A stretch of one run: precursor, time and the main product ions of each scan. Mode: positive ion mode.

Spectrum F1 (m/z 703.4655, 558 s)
big peaks: 669.4636, 669.9663
mid-size peaks: 117.0884, 655.9990, 670.4694, 670.9702, 683.9489, 700.5185, 701.0132, 701.5265

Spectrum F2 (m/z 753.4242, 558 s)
big peaks: 669.4659, 669.9645
mid-size peaks: 670.4681
small peaks: 173.1504, 667.9874, 669.5412, 670.9694, 671.4775, 712.4370, 751.5723

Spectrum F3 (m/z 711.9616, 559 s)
big peaks: 669.4611, 669.9689
mid-size peaks: 173.1514, 670.4628, 670.9666, 677.4518, 678.4636, 686.4317
small peaks: 617.3922, 687.0300

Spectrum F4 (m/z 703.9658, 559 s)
big peaks: 669.4628, 669.9655
mid-size peaks: 365.1340, 670.4620, 670.9692, 700.4565, 701.0059, 701.1970, 701.5125, 703.9667

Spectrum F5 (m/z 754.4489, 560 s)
big peaks: 669.4626, 669.9635, 670.4711
mid-size peaks: 173.1523, 670.9699, 751.5703, 752.0794, 754.4395
small peaks: 712.4472, 752.5735

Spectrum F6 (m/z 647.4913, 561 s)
big peaks: 173.1531, 231.1942, 233.1721
mid-size peaks: 115.1105, 117.0912, 174.1546, 175.1315, 289.2366, 291.2144, 581.4229

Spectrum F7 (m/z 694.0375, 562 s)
big peaks: 694.0316
mid-size peaks: 115.1112, 117.0901, 173.1531, 231.1937, 233.1766, 685.0154, 685.5268, 686.0161, 692.5316

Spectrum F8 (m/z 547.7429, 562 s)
big peaks: 173.1526, 540.4149, 541.7272, 542.0639, 547.7386
mid-size peaks: 214.1541, 243.1770, 540.0854, 543.3799, 543.7120

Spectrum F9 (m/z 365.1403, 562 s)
big peaks: 107.9626, 168.8645, 348.3121

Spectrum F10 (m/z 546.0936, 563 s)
big peaks: 173.1503, 231.1941, 233.1722, 298.7364, 327.7582, 540.4098, 541.7247, 542.0614, 542.3973, 543.3760

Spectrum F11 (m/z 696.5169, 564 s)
big peaks: 693.5294, 694.0314, 694.5339, 696.5087
mid-size peaks: 173.1521, 685.0190, 685.5193
small peaks: 115.1094, 117.0893, 231.1941

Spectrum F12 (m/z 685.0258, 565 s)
big peaks: 115.1113, 117.0894, 173.1527, 231.1942, 233.1729, 289.2364, 298.7403, 299.2359, 683.1694, 683.4984

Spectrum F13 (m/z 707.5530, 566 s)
big peaks: 707.5472
mid-size peaks: 115.1098, 227.1993, 365.1346, 703.9940, 704.4971, 704.9940, 705.5099
small peaks: 117.0915, 705.9953

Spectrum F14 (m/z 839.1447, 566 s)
big peaks: 839.1373
mid-size peaks: 107.9674, 115.1110, 117.0892, 173.1522, 234.1792, 815.0765, 836.5605, 836.6362, 837.6403

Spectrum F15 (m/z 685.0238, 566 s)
big peaks: 173.1531, 685.0173
mid-size peaks: 115.1101, 117.0899, 175.1307, 231.1931, 233.1735, 269.7185, 298.7396, 683.4986

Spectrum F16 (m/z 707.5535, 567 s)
big peaks: 707.5493
mid-size peaks: 365.1352, 703.9923, 704.4941, 705.0023, 705.4988
small peaks: 173.1502, 283.2665, 366.1346, 706.0057

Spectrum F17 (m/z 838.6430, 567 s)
big peaks: 838.6335
mid-size peaks: 117.0901, 173.1519
small peaks: 175.1299, 231.1925, 233.1706, 698.4972, 698.9794, 699.4866, 835.6013

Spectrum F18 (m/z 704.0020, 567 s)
big peaks: 703.9956
mid-size peaks: 173.1527, 365.1347, 699.9922, 700.5009, 700.9938, 701.0524
small peaks: 115.1123, 117.0940, 283.2582

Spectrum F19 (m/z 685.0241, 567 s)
big peaks: 173.1522, 685.0157
mid-size peaks: 115.1113, 117.0901, 231.1938, 233.1734, 269.7180, 298.7389, 327.7590, 356.7826

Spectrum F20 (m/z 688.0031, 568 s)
big peaks: 173.1528, 685.0179, 685.5179, 686.0188
mid-size peaks: 115.1112, 231.1929, 233.1731, 269.7186, 298.7393, 687.9976

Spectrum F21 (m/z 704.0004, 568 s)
big peaks: 703.9930
mid-size peaks: 115.1108, 173.1522, 365.1339, 699.9963, 700.4940, 701.5195
small peaks: 231.1967, 700.9902, 702.1705

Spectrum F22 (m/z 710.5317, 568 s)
big peaks: 707.5457, 708.0475, 708.5483
mid-size peaks: 707.4777, 710.5257
small peaks: 117.0908, 173.1523, 706.4745, 706.9739, 707.9806

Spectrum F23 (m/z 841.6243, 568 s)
big peaks: 838.6357, 839.1368, 839.6395, 841.6154
mid-size peaks: 115.1086, 117.0901, 173.1525
small peaks: 175.1315, 185.1383, 837.6414

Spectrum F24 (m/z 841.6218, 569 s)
big peaks: 838.6366, 839.1385, 839.6376, 841.6133
mid-size peaks: 115.1104, 231.1939
small peaks: 116.1144, 117.0883, 173.1526, 175.1316

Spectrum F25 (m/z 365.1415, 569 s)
big peaks: 243.1054, 252.8729, 304.0918

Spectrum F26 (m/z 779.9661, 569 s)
big peaks: 698.4862, 698.9886
mid-size peaks: 696.0110, 696.5109, 699.4906, 699.9916
small peaks: 740.9818, 776.0786, 777.5500, 778.4193

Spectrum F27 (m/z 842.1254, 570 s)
big peaks: 839.1388, 839.6402
mid-size peaks: 115.1111, 117.0897, 173.1531, 838.6321, 840.1382, 842.1174
small peaks: 175.1313, 231.1909

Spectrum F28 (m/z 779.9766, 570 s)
big peaks: 698.4860, 698.9869
mid-size peaks: 696.0093, 697.0139, 699.4874, 699.9896
small peaks: 696.5071, 777.5386, 777.9282, 778.0340

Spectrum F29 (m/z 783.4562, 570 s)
big peaks: 698.4869, 698.9871, 699.4884
mid-size peaks: 699.9900, 780.5859, 781.0914, 781.6000
small peaks: 615.5012, 700.4913, 706.4638

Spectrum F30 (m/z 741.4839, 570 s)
big peaks: 698.4849, 698.9869
mid-size peaks: 699.4848, 699.5258, 700.0077, 739.0259, 739.0713, 741.4747
small peaks: 285.8464, 576.8666

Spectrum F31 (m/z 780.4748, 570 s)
big peaks: 698.4848, 698.9871
mid-size peaks: 695.9965, 696.5096, 699.4889
small peaks: 231.1904, 697.0142, 699.9884, 700.4841, 777.9434

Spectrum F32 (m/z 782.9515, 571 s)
big peaks: 698.4855, 698.9872, 699.4881
mid-size peaks: 699.9869, 780.5940, 781.1014
small peaks: 115.1091, 231.1977, 706.4678, 781.2245

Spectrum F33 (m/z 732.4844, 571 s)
big peaks: 698.4855, 698.9878, 699.4924
mid-size peaks: 173.1503, 699.9930, 730.5443, 732.4781
small peaks: 108.0825, 713.9827, 729.5386

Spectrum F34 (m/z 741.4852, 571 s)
big peaks: 698.4839, 698.9897, 699.4860, 741.4747
mid-size peaks: 299.0922, 625.4147, 685.5211, 699.9849, 707.4813, 739.0466

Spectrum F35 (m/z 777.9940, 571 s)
big peaks: 698.4852, 698.9858, 699.4887
mid-size peaks: 696.0071, 696.5121, 697.0212, 699.9894
small peaks: 693.5353, 694.0297, 775.5585

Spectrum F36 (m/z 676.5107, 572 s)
big peaks: 173.1521, 231.1944
mid-size peaks: 115.1102, 117.0896, 175.1307, 233.1747, 289.2361, 291.2152, 407.3029
small peaks: 676.5062

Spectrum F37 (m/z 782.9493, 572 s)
big peaks: 698.4831, 698.9866
mid-size peaks: 699.4877
small peaks: 173.1506, 233.1677, 699.9917, 700.4890, 707.8854, 780.5894, 781.0954

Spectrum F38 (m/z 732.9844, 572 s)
big peaks: 698.4836, 698.9868, 699.4892
mid-size peaks: 699.9843, 701.0097, 730.5289, 732.9824
small peaks: 120.0716, 337.1159, 722.5016

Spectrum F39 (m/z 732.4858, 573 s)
big peaks: 698.4840, 698.9861, 699.4877
mid-size peaks: 309.2719, 365.1363, 687.5027, 699.9928, 700.4937, 729.5383, 732.4869

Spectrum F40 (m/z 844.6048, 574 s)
big peaks: 841.1127, 841.6149, 842.1179
mid-size peaks: 842.6131
small peaks: 115.1103, 173.1527, 174.1554, 371.2380, 840.1473, 840.6335

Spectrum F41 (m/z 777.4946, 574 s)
big peaks: 698.4838, 698.9855
mid-size peaks: 693.5238, 696.0070, 696.5117, 697.0178, 699.4876, 774.0776, 775.0513, 775.5641

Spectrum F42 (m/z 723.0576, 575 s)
big peaks: 723.0501
mid-size peaks: 115.1105, 117.0905, 233.1739, 685.5227, 720.8959
small peaks: 173.1509, 327.7529, 719.8837, 721.3102

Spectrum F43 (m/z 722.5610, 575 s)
big peaks: 722.5502
small peaks: 115.0748, 117.0899, 173.1508, 233.1753, 698.4986, 714.0358, 714.5418, 715.0324, 716.5165

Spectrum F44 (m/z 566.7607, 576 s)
big peaks: 559.4273, 559.7532, 561.0718, 561.4121
mid-size peaks: 117.0889, 173.1487, 269.7156, 289.2356, 561.7498, 565.1057

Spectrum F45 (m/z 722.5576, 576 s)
big peaks: 722.5522
mid-size peaks: 173.1518
small peaks: 115.1106, 117.0900, 175.1326, 231.1961, 233.1742, 714.0397, 714.5351, 715.0410

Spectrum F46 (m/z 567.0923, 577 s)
big peaks: 559.4240, 559.7598, 561.0787, 561.4121, 563.0722, 567.0903
mid-size peaks: 173.1531, 269.7186, 562.7305, 565.0945

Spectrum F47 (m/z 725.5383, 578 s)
big peaks: 722.5543, 723.0546, 723.5561, 725.5330
mid-size peaks: 115.1108, 173.1530
small peaks: 117.0902, 233.1756, 714.5467, 715.0495

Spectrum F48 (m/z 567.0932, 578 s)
big peaks: 561.4085, 567.0864
mid-size peaks: 115.1123, 173.1525, 298.7379, 559.4221, 559.7641, 561.0764, 561.7444, 562.7256

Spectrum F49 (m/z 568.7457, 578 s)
big peaks: 561.4127, 566.7518, 567.0858, 568.7405
mid-size peaks: 115.1099, 173.1512, 272.1966, 561.0758, 561.7428, 562.0731

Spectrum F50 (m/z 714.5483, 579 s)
big peaks: 173.1523, 231.1927, 233.1725, 714.5424
mid-size peaks: 115.1087, 117.0917, 269.7181, 298.7376, 301.2193, 328.2632

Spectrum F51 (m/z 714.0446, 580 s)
big peaks: 714.0368
mid-size peaks: 115.1112, 117.0900, 173.1519, 231.1936, 233.1735, 269.7134, 289.2372, 298.7404, 299.2419

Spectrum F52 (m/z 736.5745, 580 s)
big peaks: 736.5651
mid-size peaks: 733.0124, 733.5184, 734.0167
small peaks: 115.1102, 117.0923, 173.1521, 728.0751, 734.5190, 735.0111

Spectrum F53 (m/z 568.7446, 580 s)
big peaks: 561.4113, 566.7507, 567.0863, 568.7408
mid-size peaks: 115.1109, 173.1519, 214.1535, 243.1765, 272.1951, 561.0803

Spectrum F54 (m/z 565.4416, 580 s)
big peaks: 173.1507, 559.4238, 559.7507, 561.0754, 561.4099, 561.7444
mid-size peaks: 214.1524, 243.1829, 562.7294, 563.0659

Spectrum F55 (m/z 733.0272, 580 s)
big peaks: 173.1524, 729.5117, 733.0181
mid-size peaks: 115.0749, 115.1094, 117.0895, 174.1624, 309.2733, 729.0138, 730.5388

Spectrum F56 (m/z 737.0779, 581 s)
big peaks: 733.5125, 734.0162, 735.4897
mid-size peaks: 115.1106, 117.0888, 173.1519, 714.0208, 733.0148, 734.5178, 735.0100

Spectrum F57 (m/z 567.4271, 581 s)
big peaks: 233.1739, 301.2172, 561.0739, 561.4082, 562.7271, 565.4359, 567.4213
mid-size peaks: 173.1515, 298.7372, 561.7397

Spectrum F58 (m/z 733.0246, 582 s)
big peaks: 733.0164
mid-size peaks: 115.1102, 117.0889, 173.1500, 728.0572, 729.0104, 729.5113
small peaks: 728.5067, 730.0732, 730.5296

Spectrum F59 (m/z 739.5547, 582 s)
big peaks: 736.5662, 737.0664, 737.5690
mid-size peaks: 735.9982, 736.4923, 739.5461
small peaks: 115.1112, 173.1542, 736.9901, 737.4975

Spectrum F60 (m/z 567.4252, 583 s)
big peaks: 561.0773, 561.4129, 567.4228
mid-size peaks: 173.1517, 214.1532, 269.7162, 298.7403, 559.4268, 560.0938, 563.3945

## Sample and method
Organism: Homo sapiens
Instrument: maXis
Material: skin swab
Title: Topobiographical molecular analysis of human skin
